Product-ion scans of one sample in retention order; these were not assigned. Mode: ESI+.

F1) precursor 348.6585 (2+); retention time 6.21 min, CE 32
strong (>30%): 120.0809 231.1129 235.1192 110.0714
medium (5-30%): 84.0445 438.2120 70.0653 351.1406 186.0913 219.6088

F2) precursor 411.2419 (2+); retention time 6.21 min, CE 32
strong (>30%): 411.2424 84.0809
medium (5-30%): 129.1023 462.2962 110.0715 130.0865 444.2886 147.1132
weak (<5%): 84.0454 195.0885

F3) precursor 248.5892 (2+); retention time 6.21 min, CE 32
strong (>30%): 248.5907 203.5749 187.0748 234.9545 136.0769 70.0653 86.0970 239.5827 84.9597 212.5789

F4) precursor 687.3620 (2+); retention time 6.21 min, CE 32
strong (>30%): 687.3636
medium (5-30%): 129.1023
weak (<5%): 805.4200 604.8250 120.0808 166.0862 240.1345 613.8262 678.3626 222.1242

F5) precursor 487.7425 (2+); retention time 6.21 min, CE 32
strong (>30%): 201.1235 532.2718 746.3690
medium (5-30%): 229.1177 72.0808 156.1023 647.2978 142.0860 120.0807 102.0550

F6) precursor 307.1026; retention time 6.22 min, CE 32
strong (>30%): 307.1028 216.0484
medium (5-30%): 158.0191
weak (<5%): 160.0351 149.0683

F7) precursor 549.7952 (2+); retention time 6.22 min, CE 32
strong (>30%): 549.7939 84.0808 540.2840 110.0715
medium (5-30%): 541.2847 129.1019 136.0751 84.0441 133.0613 540.7852

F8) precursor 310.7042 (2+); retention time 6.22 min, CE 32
strong (>30%): 310.7051 279.1903 84.0809
medium (5-30%): 336.2525 257.1956 288.1934 265.1909 279.6919 256.1870 110.0717

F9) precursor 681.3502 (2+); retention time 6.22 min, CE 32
strong (>30%): 136.0757 185.1653 915.4834 110.0715 851.4645 235.1439 681.3448 915.9814 101.0709 213.1597

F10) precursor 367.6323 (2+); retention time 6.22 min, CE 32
strong (>30%): 345.1225 367.6314 303.6026 252.0905
medium (5-30%): 359.1170 345.6226 336.1148 196.5745 266.0884 84.0448

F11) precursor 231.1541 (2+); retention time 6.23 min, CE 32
strong (>30%): 120.0809 217.0390 183.9133 222.1510 199.0227
medium (5-30%): 186.0909 84.9599 72.0809 213.1613 84.0445

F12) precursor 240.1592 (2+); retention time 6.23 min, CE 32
strong (>30%): 226.0479 181.9177 242.0367 222.1486 229.0025 302.7762 199.9262 227.0243 109.0644 228.0224

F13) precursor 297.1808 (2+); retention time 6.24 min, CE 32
strong (>30%): 299.0617
medium (5-30%): 281.0510 283.0298 226.6493 300.0612 265.0205 87.0551
weak (<5%): 235.6553

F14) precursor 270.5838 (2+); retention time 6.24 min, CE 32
strong (>30%): 248.5890 239.5837 187.0723 86.0968 256.9067 70.0652 203.5757
medium (5-30%): 205.0746 243.0288 178.0708

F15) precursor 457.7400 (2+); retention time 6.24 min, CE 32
strong (>30%): 120.0812 227.1389 129.1022 110.0713 166.0863 457.7397 604.8234 384.2115
medium (5-30%): 86.0963 84.0809

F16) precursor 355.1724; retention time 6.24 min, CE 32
strong (>30%): 355.1729
medium (5-30%): 110.0712 120.0817
weak (<5%): 84.0442 84.0809 129.1024 191.9545 74.9434

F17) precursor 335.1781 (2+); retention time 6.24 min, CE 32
strong (>30%): 335.1801 312.1754
medium (5-30%): 123.0441 303.1707 312.6770 165.0547 147.0443 326.1732 280.1675 119.0493

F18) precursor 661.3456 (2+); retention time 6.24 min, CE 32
strong (>30%): 110.0713 181.1698 756.7134 661.3406 757.0451 209.1638 129.1015 757.3783 751.0382 751.3729

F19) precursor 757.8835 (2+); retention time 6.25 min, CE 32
strong (>30%): 757.8934 129.1024
medium (5-30%): 110.0714 705.3636 120.0816 751.3915 216.0955 705.8569 748.8619 166.0981

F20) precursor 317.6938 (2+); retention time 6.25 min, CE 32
strong (>30%): 110.0715 84.0807 302.7978 299.1969 308.6846 121.0639 108.9476 73.7592

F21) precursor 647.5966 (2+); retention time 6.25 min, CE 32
strong (>30%): 110.0715 201.1233 129.1024
medium (5-30%): 647.5977 147.0755 130.0506 120.0816 101.0715 643.3370 643.0816

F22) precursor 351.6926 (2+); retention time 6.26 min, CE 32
strong (>30%): 86.0965 84.0445 132.1021
medium (5-30%): 101.0710 197.1286 171.1128 243.1335 129.0659 311.6638 228.1344

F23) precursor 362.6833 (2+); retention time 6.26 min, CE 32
strong (>30%): 86.0964 611.2757
medium (5-30%): 498.1925 370.1330 554.2548 171.1125 612.2791 362.6824 324.1281 143.1181

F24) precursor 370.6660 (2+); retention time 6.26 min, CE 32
strong (>30%): 314.1236 370.6659 291.6133 227.0921 86.0965
medium (5-30%): 305.6105 314.6251 305.1186 241.0905 291.1212

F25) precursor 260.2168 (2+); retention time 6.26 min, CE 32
strong (>30%): 251.7041 242.1504 243.1332 260.2184 391.2969 252.2050
medium (5-30%): 85.0284 112.1122 227.9354 183.9119

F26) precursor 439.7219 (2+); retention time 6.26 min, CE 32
strong (>30%): 70.0652 274.1865 367.6942 110.0706
medium (5-30%): 637.3250 217.1336 490.2609 175.1198 368.1967 117.0654

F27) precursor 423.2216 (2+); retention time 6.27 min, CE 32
strong (>30%): 352.2478 406.2945 236.1642 72.0808
medium (5-30%): 201.1234 290.2119 334.2373 222.1490 403.2289 81.0697

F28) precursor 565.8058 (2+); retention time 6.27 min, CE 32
strong (>30%): 129.1024 543.8113 521.7986 84.0809
medium (5-30%): 110.0716 544.3158 120.0810 84.0445 186.1241 522.2992

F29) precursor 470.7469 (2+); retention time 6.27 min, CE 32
strong (>30%): 710.3959 203.1029 231.0975 74.0602 470.7472
medium (5-30%): 140.0704 84.0446 461.7424 711.4083 168.0651

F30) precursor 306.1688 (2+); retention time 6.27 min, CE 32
strong (>30%): 86.0964 213.0983 110.0714
medium (5-30%): 141.1023 312.1665 216.0474 130.0499 498.2430 237.1342 159.0919

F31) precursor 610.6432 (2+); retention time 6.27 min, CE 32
strong (>30%): 110.0714 129.1025 498.1933 86.0964
medium (5-30%): 606.3059 605.8036 370.1324 606.5549 606.0590 101.0704

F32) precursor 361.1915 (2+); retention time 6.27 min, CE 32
strong (>30%): 110.0720 352.1980 70.0652 84.0445 86.0966 653.6793 60.2733 185.1008 478.2504 174.0600

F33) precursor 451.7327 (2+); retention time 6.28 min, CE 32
strong (>30%): 186.1238 110.0718 72.0810 86.0960 214.1188 475.2499 689.3486
medium (5-30%): 141.1027 127.0870 84.0810

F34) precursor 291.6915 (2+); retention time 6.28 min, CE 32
strong (>30%): 218.8683 261.8883 120.0813 277.9164 219.8697 220.8827
medium (5-30%): 227.0939 239.6748 141.7415 142.5664

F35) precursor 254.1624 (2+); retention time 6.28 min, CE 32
strong (>30%): 236.1521 245.1572 214.1572 223.1622
medium (5-30%): 236.6532 167.1178 158.1137 245.6581 180.1070 114.1029

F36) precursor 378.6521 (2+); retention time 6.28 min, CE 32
strong (>30%): 86.0965 313.1051
medium (5-30%): 84.0448 299.1090 101.0710 378.6533 467.1319 304.0963 313.6025 249.0795

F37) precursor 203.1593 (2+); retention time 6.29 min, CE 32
strong (>30%): 129.1389 112.1122
medium (5-30%): 188.9993 159.1142 72.0810 145.1178 333.2518 316.2245 84.9602 170.9908

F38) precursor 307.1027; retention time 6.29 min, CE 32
strong (>30%): 307.1028 216.0483
medium (5-30%): 158.0195
weak (<5%): 160.0349 149.0678 86.0962 110.0717 130.0506

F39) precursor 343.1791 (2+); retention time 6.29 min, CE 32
strong (>30%): 110.0714 213.0981 159.0918 86.0965 397.1829 84.0444
medium (5-30%): 70.0652 237.1342 112.0871 312.1672

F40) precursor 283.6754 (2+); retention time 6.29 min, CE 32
strong (>30%): 60.0447 274.6736 461.3022 479.3130 265.6683
medium (5-30%): 275.1751 434.2891 301.0622 462.3023 251.6717

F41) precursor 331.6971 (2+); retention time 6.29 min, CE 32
strong (>30%): 312.1773 175.1189 322.6913 110.0712 313.6868 70.0649 304.6863 86.0967 314.1931
medium (5-30%): 156.0783

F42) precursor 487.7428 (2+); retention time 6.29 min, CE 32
strong (>30%): 201.1237 72.0810 532.2731 746.3679
medium (5-30%): 229.1189 156.1018 110.0714 186.1246 86.0964 647.3048

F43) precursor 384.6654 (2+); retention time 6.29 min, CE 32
strong (>30%): 110.0711 384.6602 252.0717
medium (5-30%): 70.0650 535.2671 527.3358 716.3310 232.1422 104.2356 187.7573

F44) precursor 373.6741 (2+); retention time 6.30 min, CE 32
strong (>30%): 86.0970 724.3589 373.6695
medium (5-30%): 575.4452 204.9900 187.7691 214.0961

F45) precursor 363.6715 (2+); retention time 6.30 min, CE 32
strong (>30%): 86.0965
medium (5-30%): 612.2742 87.1004 335.0682 188.0708 498.1871 555.2556 499.1905 176.0164 171.1119

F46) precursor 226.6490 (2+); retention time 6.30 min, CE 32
strong (>30%): 228.9973 84.9599
medium (5-30%): 212.9445 226.6478 90.9768 84.0809 209.1312 230.9532 230.0173 127.1243

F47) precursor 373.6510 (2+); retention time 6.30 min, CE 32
strong (>30%): 86.0968 724.3669 110.0722 169.1834 68.1764 425.2970 136.1828
medium (5-30%): 308.7929 385.3702

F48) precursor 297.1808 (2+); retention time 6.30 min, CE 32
strong (>30%): 299.0617 130.0501
medium (5-30%): 281.0507 417.3103 283.0293 84.0444 226.6493 148.0604 418.3152 334.2411

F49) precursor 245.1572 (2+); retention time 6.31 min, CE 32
strong (>30%): 236.1520 214.1573
medium (5-30%): 158.1140 236.6534 70.0652 180.1070 114.1028 187.1144 167.1167 223.1619

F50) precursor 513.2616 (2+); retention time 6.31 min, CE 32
strong (>30%): 110.0714 513.2626 213.0980
medium (5-30%): 813.4233 785.4330 475.7473 714.3566 504.2552 159.0933 72.0809

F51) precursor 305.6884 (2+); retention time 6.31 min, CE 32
strong (>30%): 130.0501 417.3109 84.0444
medium (5-30%): 148.0605 102.0552 435.3203 273.6805 334.2394 218.8680 287.6772

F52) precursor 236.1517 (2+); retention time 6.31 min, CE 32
strong (>30%): 236.1528 158.1136
medium (5-30%): 214.1572 223.0645 180.1079 145.0860 70.0654 114.1031 187.1161 227.1464

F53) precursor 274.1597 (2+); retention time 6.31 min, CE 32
strong (>30%): 242.1518 265.1544 256.1496 233.1472
medium (5-30%): 242.6538 265.6553 256.6504 110.0716 233.6490 184.1098

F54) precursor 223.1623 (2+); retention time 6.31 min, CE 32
strong (>30%): 225.0428
medium (5-30%): 227.0219 207.0321

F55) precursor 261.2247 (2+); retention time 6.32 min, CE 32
strong (>30%): 252.7114 261.2262 253.2135
medium (5-30%): 112.1121 393.3104 84.0809 58.0654 215.1789 224.1840 252.2057

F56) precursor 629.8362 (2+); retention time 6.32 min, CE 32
strong (>30%): 607.8419 608.3391 129.1024
medium (5-30%): 599.3309 136.0758 147.0765 110.0723 110.0967 599.8235 186.1241

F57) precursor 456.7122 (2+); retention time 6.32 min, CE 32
strong (>30%): 120.0808 70.0652 110.0716 156.0773 129.1021 84.0445 84.0807 157.0809 86.0965
medium (5-30%): 229.1561

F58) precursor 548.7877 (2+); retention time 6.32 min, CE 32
strong (>30%): 539.7845 110.0714 548.7845 540.2841 129.1021 136.0750
medium (5-30%): 84.0808 84.0444 531.2648 393.2466

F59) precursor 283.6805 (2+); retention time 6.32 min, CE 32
strong (>30%): 274.6757 265.6703 283.6799 275.1782
medium (5-30%): 301.0604 251.6718 266.1719 60.0446 218.6308 110.0714

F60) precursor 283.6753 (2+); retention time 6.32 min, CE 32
strong (>30%): 274.6754 265.6715
medium (5-30%): 275.1765 251.6743 301.0576 218.6324 266.1721 286.0116 225.6389 268.9224

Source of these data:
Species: Homo sapiens
MS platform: Thermo Q Exactive HF-X Orbitrap
Study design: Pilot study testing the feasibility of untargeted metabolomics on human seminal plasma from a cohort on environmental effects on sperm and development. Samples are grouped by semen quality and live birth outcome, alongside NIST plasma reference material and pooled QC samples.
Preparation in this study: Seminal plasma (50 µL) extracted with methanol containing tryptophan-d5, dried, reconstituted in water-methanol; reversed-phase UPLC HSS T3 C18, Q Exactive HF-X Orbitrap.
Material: seminal plasma
Birth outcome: Not-live birth
Clinical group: normal semen quality
Project: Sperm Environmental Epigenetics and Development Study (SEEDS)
